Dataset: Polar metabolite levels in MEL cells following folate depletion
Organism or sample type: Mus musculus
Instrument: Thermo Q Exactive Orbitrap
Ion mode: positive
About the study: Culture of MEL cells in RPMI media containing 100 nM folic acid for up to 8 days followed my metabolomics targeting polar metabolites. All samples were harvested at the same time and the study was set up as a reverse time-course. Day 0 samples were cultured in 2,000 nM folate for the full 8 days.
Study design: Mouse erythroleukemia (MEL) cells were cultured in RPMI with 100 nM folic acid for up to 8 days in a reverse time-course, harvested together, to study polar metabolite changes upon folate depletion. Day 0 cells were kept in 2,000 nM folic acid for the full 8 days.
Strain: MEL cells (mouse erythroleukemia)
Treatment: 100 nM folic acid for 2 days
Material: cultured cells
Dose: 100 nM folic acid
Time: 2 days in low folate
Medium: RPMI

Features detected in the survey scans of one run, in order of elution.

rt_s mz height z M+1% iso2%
22 154.097 7.1e4 - - -
40 112.087 1.3e5 - - -
40 154.097 7.1e4 - - -
47 144.175 1.1e5 - - -
65 257.153 8.2e4 - - -
69 122.071 1.1e5 - - -
69 137.082 7.4e4 - - -
69 154.097 7.4e4 - - -
86 137.082 9.7e4 - - -
86 163.098 7.4e4 - - -
89 124.087 8.7e5 - - -
90 85.076 3.5e5 - - -
90 101.071 6.7e4 - - -
95 311.257 7.1e5 1 9 -
95 862.557 4.8e5 - - -
95 237.196 4.1e5 - - -
95 337.273 4.1e5 1 15 -
95 930.605 3.8e5 - - -
95 822.532 3.7e5 - - -
95 363.289 2.4e5 - - -
95 445.367 1.3e5 1 19 -
95 341.304 1.2e5 - - -
95 408.084 1.0e5 - - -
95 364.293 1.0e5 - - -
95 387.289 6.9e5 1 21 -
96 734.496 8.9e5 - - -
96 627.533 8.8e5 1 54 -
96 625.518 8.4e5 - - -
96 788.543 6.6e5 - - -
96 313.273 6.3e5 1 16 -
96 79.840 6.2e5 - - -
96 81.169 6.2e5 - - -
96 869.370 5.9e5 - - -
96 878.570 5.9e5 - - -
96 928.589 5.8e5 - - -
96 881.588 5.5e5 - - -
96 663.452 5.2e5 - - -
96 78.278 5.2e5 - - -
96 82.730 5.0e5 - - -
96 575.502 4.1e5 - - -
96 900.557 3.8e5 - - -
96 536.503 3.2e5 1 54 -
96 858.525 3.0e5 - - -
96 91.743 2.8e5 - - -
96 517.388 2.0e5 - - -
96 532.351 1.9e5 - - -
96 325.273 1.8e5 - - -
96 364.342 1.6e5 - - -
96 430.376 1.5e5 - - -
96 374.122 1.4e5 - - -
96 368.424 1.3e5 - - -
97 748.521 9.5e5 1 61 -
97 852.554 9.3e5 - - -
97 722.509 9.0e5 - - -
97 86.951 8.1e5 - - -
97 862.627 7.8e5 - - -
97 800.577 7.6e5 - - -
97 464.372 6.9e5 - - -
97 92.509 6.2e5 - - -
97 828.552 6.1e5 - - -
97 882.599 5.6e5 - - -
97 736.490 5.2e5 - - -
97 704.553 5.0e5 - - -
97 611.183 4.7e5 - - -
97 90.065 4.5e5 - - -
97 741.558 4.2e5 - - -
97 92.732 4.0e5 - - -
97 538.519 3.8e5 1 29 -
97 86.727 3.7e5 - - -
97 700.490 2.8e5 - - -
97 85.170 2.7e5 - - -
97 549.487 2.2e5 - - -
97 82.727 2.1e5 - - -
97 510.487 1.7e5 1 10 -
97 483.408 1.7e5 - - -
97 520.355 1.6e5 1 14 -
97 296.258 1.5e5 - - -
98 531.403 7.2e4 - - -
99 796.582 9.4e5 1 67 -
99 714.505 7.2e5 - - -
99 610.182 7.0e5 - - -
99 87.287 6.9e5 - - -
99 83.067 6.8e5 - - -
99 81.504 6.8e5 - - -
99 91.743 6.6e5 - - -
99 89.953 6.3e5 - - -
99 84.061 5.9e5 - - -
99 85.846 5.4e5 - - -
99 554.175 5.3e5 - - -
99 684.201 5.3e5 - - -
99 628.193 4.7e5 - - -
99 826.593 4.5e5 - - -
99 824.578 4.3e5 - - -
99 89.729 3.3e5 - - -
99 79.837 2.8e5 - - -
99 85.957 2.7e5 - - -
99 463.130 2.7e5 1 10 -
99 90.177 2.4e5 - - -
99 429.372 2.4e5 - - -
99 526.361 2.1e5 - - -
99 451.358 1.7e5 - - -
99 277.198 1.6e5 - - -
99 410.081 1.6e5 - - -
100 812.518 9.2e5 - - -
100 751.542 9.1e5 - - -
100 798.596 8.8e5 1 59 -
100 820.582 8.5e5 - - -
100 726.505 7.8e5 - - -
100 184.073 7.1e5 - - -
100 82.951 6.7e5 - - -
100 818.567 6.2e5 - - -
100 279.158 6.2e5 1 8 -
100 728.555 5.9e5 - - -
100 700.526 5.7e5 - - -
100 702.212 5.6e5 - - -
100 78.391 5.6e5 - - -
100 87.509 5.4e5 - - -
100 804.609 5.3e5 - - -
100 79.952 5.3e5 - - -
100 764.555 5.1e5 - - -
100 82.843 4.9e5 - - -
100 75.389 4.9e5 - - -
100 798.562 4.9e5 - - -
100 731.605 4.6e5 - - -
100 85.622 4.6e5 - - -
100 822.598 4.2e5 - - -
100 829.554 4.1e5 - - -
100 801.582 4.0e5 - - -
100 87.174 3.6e5 - - -
100 354.336 3.0e5 - - -
100 83.063 2.9e5 - - -
100 709.546 2.9e5 - - -
100 369.351 2.8e5 1 14 -
100 85.953 2.3e5 - - -
100 510.435 2.3e5 - - -
100 413.265 2.2e5 1 13 -
100 473.361 1.6e5 - - -
101 297.082 6.8e4 - - -
102 726.541 9.3e5 1 58 -
102 664.527 7.3e5 - - -
102 790.571 5.9e5 - - -
102 705.556 5.2e5 - - -
102 90.066 4.2e5 - - -
102 662.473 3.4e5 - - -
102 371.100 2.7e5 1 18 -
102 502.372 2.4e5 1 19 -
102 496.420 2.3e5 - - -
102 436.364 2.0e5 - - -
102 370.295 1.8e5 - - -
102 405.357 1.7e5 - - -
102 542.426 1.6e5 - - -
102 465.376 1.6e5 - - -
103 702.538 5.3e5 - - -
103 406.352 4.9e5 - - -
103 417.357 4.6e5 1 11 -
103 482.404 3.5e5 - - -
103 780.587 3.4e5 - - -
103 749.581 3.2e5 - - -
103 526.430 3.1e5 - - -
103 435.387 2.5e5 - - -
103 424.363 2.3e5 - - -
103 378.264 2.1e5 - - -
103 485.388 2.1e5 - - -
103 348.201 1.9e5 - - -
103 458.287 1.9e5 1 11 -
103 423.387 1.8e5 - - -
103 285.200 1.6e5 - - -
103 508.187 1.6e5 - - -
103 540.446 1.6e5 - - -
103 480.156 1.5e5 - - -
103 269.211 1.4e5 - - -
103 526.292 1.4e5 - - -
103 379.360 1.4e5 - - -
103 286.116 1.3e5 - - -
105 812.670 7.5e5 - - -
105 650.473 5.3e5 - - -
105 512.415 2.8e5 1 11 -
105 701.529 2.8e5 - - -
105 468.389 2.7e5 - - -
105 389.111 2.0e5 - - -
105 498.399 1.8e5 1 11 -
105 413.323 1.6e5 - - -
105 450.414 1.6e5 - - -
105 460.399 1.5e5 - - -
105 297.058 1.5e5 - - -
105 546.399 1.4e5 - - -
105 336.310 1.3e5 - - -
105 413.229 8.0e4 - - -
106 462.414 9.5e5 1 21 -
106 464.430 6.4e5 1 26 -
106 423.323 5.1e5 - - -
106 676.454 4.6e5 - - -
106 530.287 4.4e5 1 31 -
106 335.010 4.3e5 - - -
106 84.732 4.2e5 - - -
106 689.558 4.1e5 - - -
106 358.200 3.5e5 - - -
106 764.596 3.3e5 - - -
106 391.073 3.0e5 - - -
106 352.320 3.0e5 - - -
